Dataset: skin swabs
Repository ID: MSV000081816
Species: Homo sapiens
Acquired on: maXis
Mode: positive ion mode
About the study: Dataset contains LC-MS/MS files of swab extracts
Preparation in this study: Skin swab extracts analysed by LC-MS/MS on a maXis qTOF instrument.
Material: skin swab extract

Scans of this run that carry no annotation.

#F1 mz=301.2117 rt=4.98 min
5 to 30%	299.163 / 273.173 / 259.169 / 257.237 / 256.214 / 255.251 / 254.154 / 244.002 / 241.146 / 227.176 / 219.140 / 217.127 / 215.177 / 205.126 / 193.120 / 185.137 / 180.110 / 177.164 / 173.131 / 171.123 / 154.072 / 153.125 / 147.116 / 145.098 / 123.116
over 30%	301.215 / 299.200 / 255.209

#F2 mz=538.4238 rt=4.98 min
5 to 30%	520.334 / 502.074 / 463.267 / 445.239 / 425.267 / 397.249 / 333.132 / 331.164 / 313.166 / 302.194 / 295.140 / 267.153 / 259.166 / 229.192 / 225.154 / 213.239 / 205.141 / 203.129 / 191.124 / 180.086 / 175.125 / 145.121 / 145.085 / 143.108 / 125.098 / 101.057 / 93.069
over 30%	212.240

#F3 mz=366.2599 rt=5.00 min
5 to 30%	353.159 / 351.218 / 350.255 / 349.257 / 347.217 / 347.123 / 320.278 / 312.202 / 263.200 / 262.978 / 239.185 / 238.201 / 228.203 / 212.126 / 210.117 / 195.121 / 189.091 / 181.107 / 171.084 / 167.111 / 158.082 / 156.063 / 155.106 / 135.117 / 130.052 / 121.116 / 105.066
over 30%	348.254

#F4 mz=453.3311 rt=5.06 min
over 30%	453.332 / 451.775 / 451.383 / 451.335 / 444.313 / 434.216 / 433.338 / 409.153 / 400.320 / 357.191 / 343.206 / 322.146 / 291.207 / 279.252 / 275.231 / 230.252 / 228.124 / 219.173 / 215.147 / 211.149 / 192.116 / 185.145 / 171.153 / 171.134 / 157.121 / 155.107 / 125.102 / 87.066

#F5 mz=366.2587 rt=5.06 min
up to 5%	297.189 / 243.179 / 180.138 / 93.070
5 to 30%	364.213 / 350.132 / 321.264 / 318.201 / 314.267 / 255.137 / 238.905 / 237.139 / 229.196 / 221.099 / 211.122 / 210.112 / 198.109 / 184.103 / 176.108 / 172.123 / 170.080 / 156.064 / 149.121 / 111.077 / 102.057
over 30%	366.261 / 349.263 / 348.253

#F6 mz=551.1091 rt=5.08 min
5 to 30%	548.247 / 543.343 / 530.820 / 483.305 / 417.188 / 417.138 / 393.215 / 371.262 / 336.190 / 327.209 / 291.169 / 271.210 / 269.172 / 266.163 / 229.184 / 183.131 / 178.078 / 173.118 / 169.110 / 149.023 / 135.080 / 115.958 / 104.078
over 30%	385.094 / 345.206 / 303.176 / 193.047 / 89.060

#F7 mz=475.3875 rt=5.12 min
up to 5%	455.282 / 442.253 / 411.178 / 407.213 / 385.080 / 363.183 / 311.201 / 275.201 / 249.166 / 163.155 / 89.062
5 to 30%	460.289 / 455.222 / 452.018 / 412.326 / 383.295 / 331.260 / 309.202 / 288.073 / 241.235 / 241.201 / 237.178 / 236.171 / 229.183 / 195.180 / 89.050
over 30%	475.394 / 240.232

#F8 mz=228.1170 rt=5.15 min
5 to 30%	211.173 / 201.127 / 199.167 / 158.087 / 149.136 / 95.047
over 30%	228.120

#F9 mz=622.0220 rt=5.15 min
5 to 30%	620.394 / 618.162 / 601.853 / 579.490 / 575.982 / 525.291 / 505.293 / 501.280 / 489.244 / 415.220 / 414.224 / 193.051 / 191.123 / 125.096 / 124.079
over 30%	619.392 / 619.198 / 618.203 / 592.357 / 579.395 / 559.183 / 393.990 / 372.982 / 245.139 / 201.128 / 177.114 / 161.060 / 151.065

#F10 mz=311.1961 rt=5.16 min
5 to 30%	293.216 / 290.035 / 277.186 / 243.171 / 239.180 / 227.013 / 218.105 / 212.150 / 183.135 / 180.101 / 173.134 / 150.132 / 142.937 / 134.930 / 98.065
over 30%	311.199 / 309.201 / 159.121 / 143.011 / 98.983

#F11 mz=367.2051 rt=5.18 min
5 to 30%	353.302 / 351.285 / 339.268 / 321.206 / 277.203 / 275.201 / 256.232 / 255.789 / 232.832 / 195.102 / 151.093 / 109.098
over 30%	367.208 / 351.213 / 346.072 / 333.200 / 326.141 / 321.160 / 319.379 / 315.189 / 307.189 / 305.204 / 293.183 / 275.134 / 239.148 / 223.136 / 154.097 / 147.070

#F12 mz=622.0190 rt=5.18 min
over 30%	620.364 / 619.411 / 597.069 / 580.145 / 566.285 / 560.176 / 540.004 / 498.348 / 401.212 / 389.255 / 386.097 / 379.179 / 377.271 / 369.253 / 351.962 / 339.137 / 316.188 / 313.175 / 305.117 / 287.946 / 251.923 / 248.920 / 228.121 / 205.157 / 197.128 / 193.044 / 149.026 / 101.057

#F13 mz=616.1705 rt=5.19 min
up to 5%	614.370 / 614.178 / 601.151 / 577.128 / 559.174 / 557.482 / 555.165 / 496.152 / 495.128 / 486.138 / 484.163 / 484.118 / 483.116 / 482.130 / 413.283 / 367.244 / 303.196 / 228.122 / 206.133 / 149.022 / 103.072 / 101.060
5 to 30%	558.166 / 499.148 / 498.150 / 497.145
over 30%	616.174 / 557.162

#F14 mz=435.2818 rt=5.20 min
5 to 30%	433.260 / 419.224 / 418.260 / 417.282 / 415.391 / 399.262 / 398.275 / 398.230 / 389.110 / 361.197 / 357.205 / 295.209 / 283.034 / 279.232 / 249.114 / 235.153 / 228.118 / 224.107 / 221.134 / 175.164 / 171.103 / 139.046 / 135.078 / 121.040 / 120.089 / 109.070 / 89.074
over 30%	435.285

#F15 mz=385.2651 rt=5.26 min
up to 5%	294.735 / 204.106 / 126.082
5 to 30%	385.270 / 203.102 / 186.099 / 175.109
over 30%	185.092

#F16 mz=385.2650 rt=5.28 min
up to 5%	178.080
5 to 30%	385.267 / 383.714 / 343.229 / 343.153 / 339.266 / 325.171 / 325.141 / 321.288 / 296.070 / 256.223 / 233.152 / 223.168 / 177.169 / 176.109 / 175.103 / 142.942 / 120.044 / 117.078 / 111.082
over 30%	203.101 / 185.093

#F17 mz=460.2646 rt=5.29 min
5 to 30%	458.278 / 446.083 / 440.322 / 439.188 / 417.153 / 387.968 / 343.219 / 343.154 / 336.209 / 321.231 / 285.183 / 261.818 / 249.216 / 229.945 / 225.162 / 221.134 / 213.984 / 191.101 / 159.114 / 158.958 / 148.101 / 147.121 / 145.125 / 143.106 / 135.079
over 30%	460.261 / 415.202 / 119.084

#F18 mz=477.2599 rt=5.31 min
5 to 30%	475.187 / 395.204 / 338.192 / 254.949 / 187.075
over 30%	475.317 / 475.271 / 457.489 / 448.328 / 385.204 / 355.188 / 337.177 / 279.170 / 265.256 / 249.169 / 248.124 / 239.137 / 191.179 / 190.121 / 180.083 / 177.111 / 171.087 / 147.081 / 123.083 / 119.089 / 105.085 / 95.087 / 95.074

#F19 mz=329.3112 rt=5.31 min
up to 5%	313.159 / 311.275 / 311.251 / 310.149 / 296.227 / 295.212 / 278.222 / 252.179 / 239.100 / 219.136 / 213.161 / 197.149 / 182.107 / 171.118 / 155.100 / 149.142 / 139.109 / 139.071 / 125.112 / 99.077
5 to 30%	327.203 / 277.217 / 269.265 / 195.149 / 157.047 / 151.109
over 30%	329.314 / 268.265

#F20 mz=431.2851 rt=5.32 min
5 to 30%	429.307 / 395.290 / 373.271 / 371.222 / 288.173 / 207.095
over 30%	429.276 / 428.217 / 425.145 / 411.299 / 398.317 / 344.321 / 337.084 / 327.231 / 309.157 / 295.108 / 286.154 / 273.131 / 253.117 / 237.067 / 201.167 / 191.126 / 185.131 / 141.125 / 133.084 / 122.103 / 119.084 / 116.081

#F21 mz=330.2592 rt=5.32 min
up to 5%	297.188 / 288.161 / 283.194 / 273.158 / 259.163 / 239.193 / 231.104 / 211.204 / 139.116 / 83.089
5 to 30%	328.356 / 314.260 / 297.217 / 296.244 / 295.223 / 277.230 / 250.064 / 217.110 / 201.097 / 195.137 / 189.110 / 167.037 / 161.133 / 147.118 / 145.104 / 135.111
over 30%	269.265 / 268.262

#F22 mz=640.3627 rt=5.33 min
up to 5%	619.719 / 569.443 / 558.424 / 540.442 / 503.149 / 491.233 / 416.170 / 360.206 / 350.191 / 336.814 / 315.173 / 299.265 / 289.182 / 221.143 / 219.166 / 177.114 / 89.059
5 to 30%	640.369 / 562.425 / 561.418 / 437.191 / 415.249 / 327.169 / 243.162 / 173.116 / 133.085 / 117.094
over 30%	560.413

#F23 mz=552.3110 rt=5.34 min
up to 5%	550.402 / 523.280 / 462.259 / 389.342 / 344.188 / 273.210 / 231.128 / 193.053 / 177.063 / 145.103 / 127.112
5 to 30%	552.313 / 527.527 / 482.265 / 316.172 / 300.704 / 276.116 / 276.097 / 275.176 / 265.178 / 185.149 / 185.097 / 168.102 / 135.065 / 133.087 / 99.119
over 30%	473.362 / 472.362

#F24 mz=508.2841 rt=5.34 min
5 to 30%	490.355 / 465.346 / 464.367 / 457.358 / 450.765 / 429.345 / 427.283 / 421.144 / 420.242 / 402.316 / 338.224 / 325.146 / 314.269 / 271.215 / 270.239 / 228.125 / 226.219 / 223.126 / 221.153 / 218.097 / 213.184 / 177.110 / 133.088 / 117.091 / 117.061 / 107.093
over 30%	428.333 / 266.206

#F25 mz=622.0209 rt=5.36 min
5 to 30%	620.201 / 608.677 / 592.438 / 563.300 / 546.000 / 535.325 / 481.260 / 456.009 / 423.224 / 379.030 / 366.177 / 349.200 / 336.220 / 327.129 / 326.139 / 325.145 / 314.203 / 310.221 / 274.930 / 269.942 / 267.152 / 255.928 / 177.108 / 159.120 / 133.085
over 30%	620.423 / 619.418 / 618.415

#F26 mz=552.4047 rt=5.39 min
5 to 30%	550.618 / 537.392 / 490.381 / 451.291 / 448.360 / 447.354 / 402.245 / 344.323 / 339.197 / 327.209 / 324.676 / 314.298 / 309.212 / 270.241 / 226.214 / 219.127 / 195.122 / 181.096 / 115.958 / 98.106 / 89.065
over 30%	552.409 / 534.400 / 446.348 / 403.322 / 402.317 / 358.295 / 314.269

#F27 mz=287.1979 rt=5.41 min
up to 5%	274.007 / 195.137 / 171.011 / 143.885
5 to 30%	271.212 / 271.171 / 269.237 / 269.192 / 269.165 / 267.208 / 261.191 / 249.184 / 244.083 / 242.071 / 228.153 / 226.136 / 207.171 / 206.113 / 201.129 / 185.136 / 171.079 / 169.101 / 167.146 / 93.070 / 81.066
over 30%	287.200 / 227.140 / 213.124

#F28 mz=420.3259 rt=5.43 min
up to 5%	418.788 / 403.331 / 401.271 / 328.672 / 249.112 / 248.188 / 243.156 / 238.167 / 228.196 / 207.064 / 185.140 / 159.080 / 155.995 / 143.107 / 103.076 / 97.068
5 to 30%	227.216
over 30%	226.218

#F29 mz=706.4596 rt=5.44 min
over 30%	704.937 / 704.496 / 648.295 / 638.375 / 598.456 / 591.348 / 578.226 / 561.325 / 522.659 / 473.277 / 459.356 / 427.250 / 419.328 / 402.185 / 387.275 / 367.339 / 342.212 / 333.220 / 324.222 / 291.210 / 265.020 / 190.120 / 177.107 / 159.099 / 133.091 / 117.091 / 89.061 / 87.046

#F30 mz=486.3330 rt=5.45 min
up to 5%	483.385 / 469.302 / 453.259 / 427.161 / 413.307 / 375.276 / 361.286 / 361.173 / 345.243 / 302.008 / 275.137 / 263.174 / 261.130 / 249.182 / 248.032 / 233.053 / 207.140 / 193.121 / 190.131 / 173.073 / 164.125 / 161.130 / 153.131 / 143.114 / 99.085
5 to 30%	213.160 / 133.087
over 30%	486.339

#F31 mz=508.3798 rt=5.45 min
5 to 30%	506.292 / 504.287 / 497.312 / 496.176 / 478.273 / 464.351 / 451.328 / 444.327 / 427.307 / 422.285 / 402.334 / 371.190 / 367.258 / 361.220 / 337.189 / 326.215 / 289.173 / 227.225 / 191.125 / 189.145 / 177.114 / 175.122 / 161.096 / 133.086 / 121.101 / 101.058
over 30%	508.387 / 226.217

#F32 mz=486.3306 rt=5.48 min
5 to 30%	452.278 / 448.168 / 439.340 / 413.338 / 413.261 / 395.329 / 366.219 / 263.198 / 254.250 / 219.139 / 212.112 / 191.184 / 181.123 / 175.144 / 174.104 / 161.122 / 145.110 / 118.090 / 103.068 / 95.083 / 89.057
over 30%	457.326 / 411.323 / 393.319 / 223.167 / 189.167 / 163.152 / 117.089

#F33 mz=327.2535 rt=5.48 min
up to 5%	325.265 / 310.041 / 282.161 / 249.182 / 245.139 / 228.900 / 225.106 / 200.075 / 197.131 / 194.156 / 167.145 / 163.089 / 155.106 / 91.054
5 to 30%	325.143 / 315.675 / 299.270 / 247.199 / 236.207 / 235.208 / 227.220 / 217.194 / 195.028 / 189.103 / 180.159 / 151.149 / 128.069
over 30%	226.215

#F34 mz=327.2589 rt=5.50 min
up to 5%	325.173 / 309.246 / 300.280 / 299.244 / 294.307 / 293.214 / 270.242 / 250.878 / 249.171 / 244.214 / 236.209 / 235.285 / 212.937 / 187.159 / 165.166 / 161.130 / 151.147 / 147.118 / 135.116 / 128.069 / 95.082 / 81.069
5 to 30%	227.216 / 223.112 / 207.216 / 145.099 / 127.115
over 30%	226.216

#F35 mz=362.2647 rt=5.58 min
5 to 30%	360.232 / 344.270 / 301.169 / 299.160 / 253.192 / 231.192 / 179.105
over 30%	343.131 / 326.237 / 317.211 / 303.233 / 302.180 / 301.222 / 299.204 / 283.201 / 269.034 / 257.231 / 254.196 / 239.112 / 227.226 / 210.197 / 207.122 / 199.161 / 194.193 / 193.102 / 155.069

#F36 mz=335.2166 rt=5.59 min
5 to 30%	333.214 / 300.202 / 299.208 / 287.209 / 281.243 / 260.178 / 253.223 / 249.149 / 247.169 / 235.151 / 229.210 / 229.162 / 223.149 / 202.164 / 199.150 / 197.127 / 195.122 / 177.126 / 148.086 / 133.098 / 109.100
over 30%	317.211 / 289.216 / 271.211 / 259.172 / 213.162 / 201.166 / 159.117

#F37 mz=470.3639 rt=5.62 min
5 to 30%	468.380 / 467.285 / 454.347 / 451.325 / 450.296 / 417.018 / 397.323 / 349.188 / 311.166 / 306.169 / 280.255 / 259.163 / 239.143 / 226.183 / 221.134 / 219.138 / 205.121 / 187.139 / 163.117 / 159.015 / 133.099 / 133.089 / 125.097 / 96.084 / 87.043
over 30%	470.366 / 453.342 / 453.308

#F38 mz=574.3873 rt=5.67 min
up to 5%	557.195 / 492.365 / 243.213
5 to 30%	572.433 / 572.363 / 514.356 / 494.441 / 446.369 / 444.189 / 442.249 / 437.232 / 434.285 / 359.181 / 342.219 / 341.222 / 319.231 / 303.197 / 275.201 / 261.132 / 241.122 / 237.173 / 228.205 / 193.153 / 145.123 / 143.104 / 133.087 / 125.098
over 30%	574.395

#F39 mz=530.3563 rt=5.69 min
over 30%	528.411 / 528.337 / 527.369 / 527.327 / 527.297 / 508.423 / 503.292 / 457.381 / 449.356 / 413.253 / 413.172 / 389.218 / 363.133 / 349.216 / 337.215 / 326.270 / 317.207 / 257.218 / 240.230 / 219.151 / 205.150 / 191.034 / 189.110 / 189.050 / 187.111 / 117.087 / 103.078 / 89.061

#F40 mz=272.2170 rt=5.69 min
5 to 30%	245.228 / 191.181
over 30%	255.237 / 253.210 / 237.220 / 225.207 / 207.212 / 199.144 / 165.162 / 100.083

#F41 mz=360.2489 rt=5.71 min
5 to 30%	355.160 / 344.161 / 341.205 / 293.106 / 281.242 / 277.212 / 256.196 / 255.206 / 243.139 / 203.138 / 187.111 / 150.109 / 123.890 / 114.140
over 30%	344.282 / 325.245 / 319.225 / 318.300 / 315.196 / 285.152 / 279.145 / 256.227 / 255.239 / 206.098 / 191.137 / 186.081 / 133.062 / 113.057

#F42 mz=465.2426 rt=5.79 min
up to 5%	463.249 / 462.353 / 445.311 / 342.269 / 275.131 / 229.135 / 219.133 / 185.130 / 161.963 / 145.121 / 141.070 / 140.069 / 133.103 / 101.098 / 82.981
5 to 30%	465.241 / 421.223 / 387.294 / 385.361 / 383.122 / 360.261 / 341.268 / 238.865 / 204.139 / 153.103 / 133.087
over 30%	386.294 / 385.293

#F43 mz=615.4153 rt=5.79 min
over 30%	612.809 / 598.680 / 593.100 / 569.393 / 558.163 / 557.168 / 537.404 / 515.362 / 497.347 / 375.202 / 361.189 / 340.281 / 340.198 / 339.192 / 320.076 / 319.229 / 279.186 / 268.125 / 255.209 / 235.156 / 230.128 / 227.208 / 218.059 / 209.024 / 199.166 / 177.111 / 133.085 / 117.087

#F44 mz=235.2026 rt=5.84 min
up to 5%	217.840 / 192.181 / 191.165 / 161.161 / 135.110
5 to 30%	218.182 / 217.194 / 175.153 / 167.144 / 151.143 / 137.131 / 133.114 / 130.051 / 124.117 / 120.093 / 109.109 / 95.084 / 91.057
over 30%	235.207

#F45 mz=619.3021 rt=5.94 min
up to 5%	617.460 / 617.425 / 617.189 / 616.405 / 599.446 / 598.038 / 558.171 / 539.523 / 539.413 / 500.376 / 499.473 / 497.146 / 477.994 / 341.215 / 332.932 / 321.236 / 320.232 / 300.287 / 243.141 / 207.134 / 162.037 / 100.117 / 89.061
5 to 30%	616.459 / 499.360 / 319.227 / 133.087
over 30%	619.310

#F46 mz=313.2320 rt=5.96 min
up to 5%	295.239 / 284.172 / 283.172 / 279.235 / 270.245 / 268.290 / 267.172 / 266.159 / 254.157 / 244.235 / 239.135 / 235.130 / 227.102 / 225.142 / 224.115 / 222.103 / 212.229 / 206.098 / 199.145 / 191.174 / 185.028 / 180.091 / 165.170 / 164.866 / 107.083 / 105.070
5 to 30%	311.166
over 30%	313.234

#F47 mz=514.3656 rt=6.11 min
5 to 30%	512.411 / 512.348 / 511.334 / 499.339 / 495.341 / 494.342 / 478.267 / 471.348 / 465.837 / 465.807 / 457.326 / 437.776 / 436.353 / 433.239 / 432.256 / 411.317 / 403.241 / 391.209 / 388.235 / 328.221 / 287.151 / 277.215 / 253.125 / 249.165 / 207.172 / 177.109 / 133.087
over 30%	514.373

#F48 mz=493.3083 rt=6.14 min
5 to 30%	473.095 / 453.211 / 453.161 / 452.217 / 446.779 / 439.323 / 433.275 / 389.254 / 375.202 / 373.196 / 372.206 / 356.285 / 327.220 / 283.200 / 254.247 / 254.144 / 239.170 / 231.122 / 208.062 / 202.171 / 193.072 / 161.113
over 30%	493.313 / 451.207 / 435.243 / 415.277 / 355.284 / 215.199

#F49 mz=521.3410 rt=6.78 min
up to 5%	485.281 / 481.374 / 479.246 / 444.347 / 438.383 / 421.357 / 381.240 / 381.185 / 297.155 / 290.146 / 257.195 / 245.174 / 228.119 / 225.192 / 215.197 / 214.118 / 211.169 / 203.173 / 125.098 / 101.073 / 95.086
5 to 30%	519.837 / 519.336 / 518.341 / 443.335 / 221.136 / 133.084
over 30%	521.343

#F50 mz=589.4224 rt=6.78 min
up to 5%	587.895 / 587.484 / 587.416 / 586.437 / 571.683 / 570.205 / 529.295 / 513.371 / 509.404 / 469.350 / 448.274 / 407.185 / 385.180 / 305.245 / 296.107 / 265.184 / 231.217 / 221.138 / 215.151 / 185.199 / 177.106 / 176.999 / 161.113 / 134.086 / 133.085 / 89.063 / 87.044
over 30%	589.428

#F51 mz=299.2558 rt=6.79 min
5 to 30%	284.260 / 283.178 / 282.094 / 281.257 / 280.248 / 258.273 / 257.250 / 240.235 / 239.249 / 225.173 / 192.146 / 191.141 / 183.135 / 175.146 / 167.146 / 165.136 / 151.138 / 149.134 / 141.124 / 132.984 / 109.061 / 97.114
over 30%	299.253 / 297.243 / 263.237 / 245.231 / 226.146 / 151.109
